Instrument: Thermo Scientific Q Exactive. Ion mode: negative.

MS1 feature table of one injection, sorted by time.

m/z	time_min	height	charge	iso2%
496.238	2.79	5.0e4	-	-
222.922	2.79	3.9e5	-	-
407.256	2.79	2.0e5	-	-
470.242	2.79	1.8e5	-	-
149.060	2.79	1.2e5	-	-
316.057	2.79	1.0e5	-	-
248.973	2.79	9.9e4	-	-
187.107	2.79	8.2e4	-	-
199.134	2.79	7.9e4	-	-
352.213	2.79	7.7e4	-	-
299.050	2.79	7.7e4	-	-
169.833	2.79	7.5e4	-	-
743.473	2.80	2.0e5	1	-
461.348	2.80	1.9e5	-	-
371.281	2.80	1.9e5	1	-
457.186	2.80	1.7e5	-	-
132.868	2.80	1.6e5	-	-
443.223	2.80	1.3e5	-	-
145.050	2.80	1.3e5	-	-
493.122	2.80	1.2e5	-	-
134.865	2.80	1.1e5	-	-
224.056	2.80	9.3e4	-	-
224.165	2.80	9.0e4	-	-
472.890	2.80	8.9e4	-	-
803.493	2.80	7.9e4	-	-
191.107	2.80	7.9e4	-	-
119.025	2.80	7.8e4	-	-
473.548	2.80	6.8e4	-	-
476.191	2.81	1.4e5	-	-
459.202	2.81	1.1e5	-	-
133.066	2.81	8.0e4	-	-
114.019	2.81	7.9e4	-	-
241.217	2.81	7.6e4	-	-
333.228	2.82	2.2e5	-	-
385.045	2.82	9.6e4	-	-
489.170	2.82	8.4e4	-	-
449.060	2.82	7.2e4	-	-
134.866	2.82	6.4e4	-	-
217.011	2.82	6.3e4	-	-
213.149	2.82	5.4e4	-	-
211.786	2.82	5.2e4	-	-
459.332	2.82	4.1e4	-	-
165.055	2.83	2.3e5	-	-
210.931	2.83	1.5e5	-	-
221.104	2.83	1.4e5	-	-
96.977	2.83	1.4e5	-	-
136.015	2.83	8.2e4	-	-
178.815	2.83	7.0e4	-	-
250.145	2.83	6.2e4	-	-
197.093	2.83	6.0e4	-	-
227.004	2.83	5.6e4	-	-
471.245	2.83	5.1e4	-	-
420.250	2.83	5.1e4	-	-
131.071	2.83	4.8e4	-	-
181.017	2.83	4.6e4	-	-
138.019	2.84	3.1e5	-	-
130.944	2.84	2.3e5	-	-
112.985	2.84	1.9e5	-	-
421.154	2.84	1.4e5	-	-
385.178	2.84	1.4e5	-	-
301.005	2.84	1.2e5	-	-
132.045	2.84	1.2e5	-	-
138.056	2.84	1.2e5	-	-
403.269	2.84	1.1e5	-	-
409.272	2.84	1.0e5	-	-
373.295	2.84	1.0e5	-	-
255.171	2.84	1.0e5	-	-
209.067	2.84	7.4e4	-	-
269.088	2.84	7.4e4	-	-
213.051	2.84	6.8e4	-	-
462.351	2.84	6.1e4	-	-
250.981	2.84	5.9e4	-	-
141.092	2.84	5.6e4	-	-
378.053	2.84	5.2e4	-	-
119.976	2.84	4.7e4	-	-
94.951	2.84	4.7e4	-	-
168.066	2.84	4.6e4	-	-
116.921	2.84	4.6e4	-	-
213.088	2.84	4.6e4	-	-
252.978	2.84	4.4e4	-	-
141.067	2.84	4.4e4	-	-
192.030	2.84	4.1e4	-	-
445.199	2.85	4.3e5	1	-
445.186	2.85	2.3e5	1	-
448.173	2.85	1.1e5	-	-
196.025	2.85	9.1e4	-	-
222.923	2.85	7.5e4	-	-
235.181	2.85	6.6e4	-	-
105.960	2.85	6.2e4	-	-
122.975	2.85	6.2e4	-	-
98.949	2.85	4.5e4	-	-
337.898	2.85	4.4e4	-	-
498.274	2.85	4.2e4	-	-
218.046	2.86	3.9e5	-	-
130.066	2.86	2.5e5	-	-
151.040	2.86	1.1e5	-	-
136.991	2.86	7.1e4	-	-
111.020	2.86	7.0e4	-	-
163.015	2.86	6.9e4	-	-
145.050	2.86	6.7e4	-	-
454.051	2.86	6.1e4	-	-
118.918	2.86	4.7e4	-	-
213.784	2.86	4.7e4	-	-
213.015	2.86	4.6e4	-	-
110.024	2.86	4.4e4	-	-
185.118	2.86	4.1e4	-	-
146.061	2.87	1.0e5	-	-
144.066	2.87	8.6e4	-	-
355.168	2.87	7.1e4	-	-
107.050	2.87	6.8e4	-	-
465.104	2.87	6.2e4	-	-
512.289	2.87	4.3e4	-	-
136.026	2.88	1.1e5	-	-
122.024	2.88	6.7e4	-	-
108.021	2.89	7.9e4	-	-
226.061	2.90	4.3e5	1	-
150.009	2.90	8.4e4	-	-
151.006	2.90	5.2e4	-	-
336.898	2.91	9.9e4	-	-
157.040	2.91	4.7e4	-	-
129.092	2.92	2.1e5	-	-
405.285	2.92	4.5e4	-	-
154.014	2.93	3.3e5	-	-
114.936	2.93	2.7e5	-	-
491.358	2.93	2.4e5	1	-
189.067	2.93	4.9e4	-	-
241.039	2.95	4.4e5	1	11
242.038	2.95	6.0e4	-	-
301.060	2.95	5.8e4	-	-
128.071	2.95	5.3e4	-	-
181.035	2.96	5.2e4	-	-
217.062	2.97	1.5e5	1	-
137.986	2.97	1.1e5	-	-
155.082	2.97	6.7e4	-	-
100.004	2.97	5.6e4	-	-
146.024	2.98	4.5e5	1	-
194.905	2.98	1.5e5	-	-
171.102	2.98	8.7e4	-	-
272.883	2.98	4.4e4	-	-
330.861	2.99	5.0e4	-	-
95.010	2.99	4.8e4	-	-
87.009	3.00	6.8e4	-	-
139.007	3.01	6.8e4	-	-
332.859	3.01	5.4e4	-	-
146.061	3.02	1.3e5	1	-
251.013	3.02	9.5e4	-	-
219.105	3.02	8.5e4	-	-
514.283	3.02	8.0e4	1	-
311.150	3.03	8.7e4	1	-
345.087	3.03	5.4e4	-	-
157.998	3.04	2.4e5	-	-
209.045	3.04	5.9e4	-	-
158.124	3.06	2.1e5	-	-
857.517	3.06	4.1e4	1	-
762.507	3.08	3.8e5	1	-
790.539	3.08	2.8e5	1	15
764.524	3.08	1.7e5	1	-
248.080	3.08	7.7e4	-	-
183.041	3.08	4.2e4	-	-
738.507	3.09	3.2e5	1	-
742.539	3.09	9.0e4	1	-
206.082	3.09	6.5e4	-	-
174.056	3.10	4.5e5	1	-
157.997	3.10	3.2e5	-	-
134.894	3.10	2.5e5	-	-
242.176	3.10	1.1e5	-	-
84.020	3.10	1.0e5	-	-
136.891	3.10	8.2e4	-	-
714.507	3.10	7.7e4	1	-
166.051	3.10	6.3e4	-	-
150.002	3.10	5.4e4	-	-
98.025	3.11	2.0e5	-	-
181.077	3.11	9.3e4	-	-
136.040	3.11	8.1e4	-	-
108.045	3.11	6.6e4	-	-
114.936	3.12	4.1e5	-	-
158.124	3.12	2.7e5	1	-
71.013	3.12	6.4e4	-	-
157.087	3.12	6.1e4	-	-
120.056	3.12	5.7e4	-	-
224.067	3.12	4.8e4	-	-
868.606	3.13	3.8e5	1	12
840.575	3.13	3.2e5	1	11
172.040	3.13	2.7e5	1	-
870.586	3.13	2.5e5	1	15
816.575	3.13	2.1e5	1	-
149.024	3.13	1.3e5	-	-
92.025	3.13	1.3e5	-	-
818.554	3.13	1.2e5	1	-
866.554	3.13	9.1e4	1	-
892.606	3.13	8.7e4	1	-
235.181	3.13	8.2e4	-	-
167.061	3.13	8.1e4	-	-
894.585	3.13	7.1e4	1	-
602.346	3.13	5.3e4	1	-
117.056	3.13	5.2e4	-	-
582.377	3.13	4.9e4	-	-
204.066	3.13	4.3e4	-	-
150.056	3.13	4.1e4	-	-
149.001	3.14	2.9e5	-	-
137.024	3.14	1.9e5	-	-
85.029	3.14	1.9e5	-	-
842.555	3.14	1.9e5	1	18
93.034	3.14	1.7e5	-	-
864.575	3.14	1.4e5	1	-
239.032	3.14	1.1e5	-	-
844.607	3.14	1.1e5	1	-
241.073	3.14	1.0e5	-	-
242.103	3.14	9.1e4	-	-
167.020	3.14	8.0e4	-	-
846.586	3.14	7.6e4	1	-
94.951	3.14	7.2e4	-	-
170.082	3.14	5.6e4	-	-
224.165	3.15	2.2e5	1	-
406.167	3.15	1.6e5	1	-
91.022	3.15	1.4e5	-	-
250.981	3.15	6.7e4	-	-
222.052	3.15	5.6e4	-	-
186.077	3.15	4.7e4	-	-
242.007	3.15	4.3e4	-	-
106.041	3.16	5.0e4	-	-
96.977	3.17	1.5e5	-	-
113.035	3.17	4.1e4	-	-
123.902	3.18	2.8e5	-	-
94.951	3.18	6.9e4	-	-
320.047	3.18	6.8e4	-	-
278.000	3.19	2.5e5	-	-
166.983	3.19	1.6e5	-	-
135.031	3.20	7.0e4	-	-
105.989	3.21	3.2e5	-	-
125.899	3.21	8.5e4	-	-
196.994	3.22	4.0e5	-	-
146.966	3.22	2.1e5	-	-
194.905	3.22	1.5e5	-	-
174.954	3.22	9.0e4	-	-
148.906	3.22	6.9e4	-	-
100.985	3.22	5.9e4	-	-
310.902	3.22	4.7e4	-	-
99.006	3.23	2.7e5	-	-
313.931	3.23	1.7e5	1	10
232.979	3.23	1.6e5	-	-
232.924	3.23	1.4e5	-	-
173.957	3.23	1.4e5	1	-
125.900	3.23	1.2e5	-	-
236.953	3.23	7.6e4	-	-
155.947	3.23	6.7e4	-	-
254.961	3.23	6.5e4	-	-
221.030	3.23	6.3e4	-	-
215.837	3.23	4.7e4	-	-
71.013	3.23	4.3e4	-	-
157.997	3.24	1.5e5	-	-
156.991	3.24	6.8e4	-	-
119.035	3.24	5.7e4	-	-
156.944	3.24	4.2e4	-	-
134.047	3.25	3.1e5	-	-
108.996	3.25	3.0e5	-	-
95.010	3.26	6.8e4	-	-
204.970	3.26	4.5e4	-	-
146.908	3.27	1.5e5	-	-
181.009	3.27	9.3e4	-	-
165.894	3.27	9.0e4	-	-
171.847	3.27	8.8e4	-	-
163.896	3.27	8.6e4	-	-
80.940	3.27	5.5e4	-	-
167.851	3.28	2.2e5	-	-
194.939	3.28	6.7e4	-	-
186.973	3.28	5.4e4	-	-
169.849	3.29	3.0e5	-	-
147.946	3.29	7.4e4	-	-
80.894	3.29	5.8e4	-	-
157.997	3.30	2.8e5	-	-
113.022	3.30	6.5e4	-	-
72.009	3.30	6.5e4	-	-
296.929	3.31	2.0e5	-	-
78.896	3.31	5.1e4	-	-
305.023	3.31	4.8e4	-	-
71.013	3.31	4.2e4	-	-
338.975	3.31	4.1e4	-	-
330.861	3.32	1.9e5	1	104
294.931	3.32	1.6e5	-	-
224.762	3.32	1.0e5	-	-
220.766	3.32	5.8e4	-	-
105.038	3.32	4.3e4	-	-
256.879	3.32	4.1e4	-	-
140.919	3.33	4.7e5	-	-
78.941	3.33	5.0e4	-	-
222.764	3.34	1.2e5	-	-
182.825	3.34	7.3e4	-	-
169.017	3.34	6.7e4	-	-
303.681	3.35	9.5e4	-	-
135.045	3.35	8.7e4	-	-
301.683	3.35	8.6e4	-	-
253.883	3.35	6.3e4	-	-
95.010	3.35	5.7e4	-	-
305.679	3.35	5.4e4	-	-
80.940	3.35	5.3e4	-	-
164.043	3.35	5.1e4	-	-
78.896	3.35	4.9e4	-	-
78.941	3.35	4.4e4	-	-
188.035	3.36	8.1e4	-	-
255.881	3.36	5.9e4	-	-
158.124	3.37	4.1e5	-	-
94.951	3.38	6.3e4	-	-
191.090	3.40	4.3e4	-	-
143.991	3.41	8.3e4	-	-
135.045	3.42	9.8e4	-	-
165.040	3.42	9.2e4	-	-
157.053	3.43	9.2e4	-	-
94.951	3.43	6.5e4	-	-
190.087	3.44	3.3e5	-	-
303.233	3.44	5.3e4	-	-
115.003	3.44	4.2e4	-	-
157.053	3.49	1.2e5	-	-
159.058	3.50	2.0e5	-	-
188.905	3.51	6.2e4	-	-
176.071	3.52	2.2e5	-	-
143.990	3.52	1.8e5	-	-
129.009	3.52	4.5e4	-	-
160.065	3.53	1.3e5	-	-
361.064	3.53	6.7e4	-	-
297.047	3.53	5.3e4	-	-
130.059	3.54	2.2e5	-	-
169.040	3.54	7.9e4	-	-
188.951	3.54	4.1e4	-	-
218.082	3.55	7.4e4	-	-
160.067	3.56	3.4e5	-	-
157.053	3.57	1.3e5	-	-
156.045	3.57	7.4e4	-	-
96.977	3.58	1.2e5	-	-
159.058	3.59	2.2e5	-	-
121.004	3.59	4.2e4	-	-
309.170	3.60	4.6e4	-	-
281.248	3.61	2.5e5	1	-
146.061	3.61	9.9e4	1	-
145.042	3.61	5.0e4	-	-
157.077	3.61	4.8e4	-	-
129.102	3.61	4.2e4	-	-
279.233	3.62	2.2e5	-	-
447.134	3.62	1.4e5	-	-
169.077	3.62	5.9e4	-	-
285.271	3.64	6.1e4	-	-
414.301	3.65	7.6e4	1	-
225.139	3.65	4.7e4	-	-
90.010	3.65	4.6e4	-	-
159.058	3.66	1.9e5	-	-
135.045	3.66	1.5e5	-	-
248.997	3.66	1.2e5	1	-
269.248	3.66	8.2e4	-	-
221.082	3.66	7.4e4	-	-
280.236	3.66	5.2e4	-	-
442.332	3.66	4.2e4	-	-
120.045	3.68	8.9e4	-	-
255.364	3.68	8.4e4	-	-
143.991	3.69	1.4e5	-	-
257.240	3.69	1.1e5	-	-
164.035	3.70	4.5e5	1	-
92.050	3.70	1.7e5	-	-
255.103	3.70	9.3e4	-	-
144.100	3.71	1.2e5	-	-
211.036	3.71	9.5e4	-	-
114.936	3.74	2.9e5	-	-
181.941	3.76	6.8e4	-	-
264.008	3.77	1.7e5	1	-
157.998	3.80	3.8e5	-	-
255.104	3.80	8.6e4	1	-
158.125	3.81	2.4e5	-	-
200.093	3.81	4.6e4	-	-
157.996	3.82	2.2e5	-	-
158.124	3.83	3.9e5	-	-
255.363	3.83	9.1e4	-	-
220.147	3.86	6.1e4	-	-
257.240	3.88	9.9e4	-	-
356.171	3.89	1.9e5	-	-
157.997	3.93	2.9e5	-	-
144.101	3.94	4.6e4	-	-
241.217	3.96	1.3e5	-	-
157.998	3.97	2.5e5	-	-
158.125	4.00	2.2e5	-	-
157.998	4.01	1.9e5	-	-
181.077	4.04	2.3e5	1	-
249.051	4.06	3.7e5	1	-
157.997	4.06	2.7e5	-	-
158.123	4.06	2.1e5	-	-
221.104	4.06	1.3e5	-	-
105.979	4.06	1.2e5	-	-
276.931	4.06	1.1e5	-	-
336.898	4.09	9.3e4	-	-
390.294	4.09	7.7e4	-	-
300.968	4.09	6.7e4	-	-
339.927	4.09	6.4e4	-	-
146.966	4.11	2.3e5	-	-
258.921	4.11	1.6e5	-	-
198.954	4.11	1.3e5	-	-
401.087	4.11	1.1e5	1	-
155.027	4.11	1.1e5	-	-
365.117	4.11	1.0e5	1	-
205.159	4.11	6.2e4	-	-
282.073	4.11	5.5e4	-	-
214.108	4.11	4.7e4	-	-
213.186	4.13	9.0e4	-	-
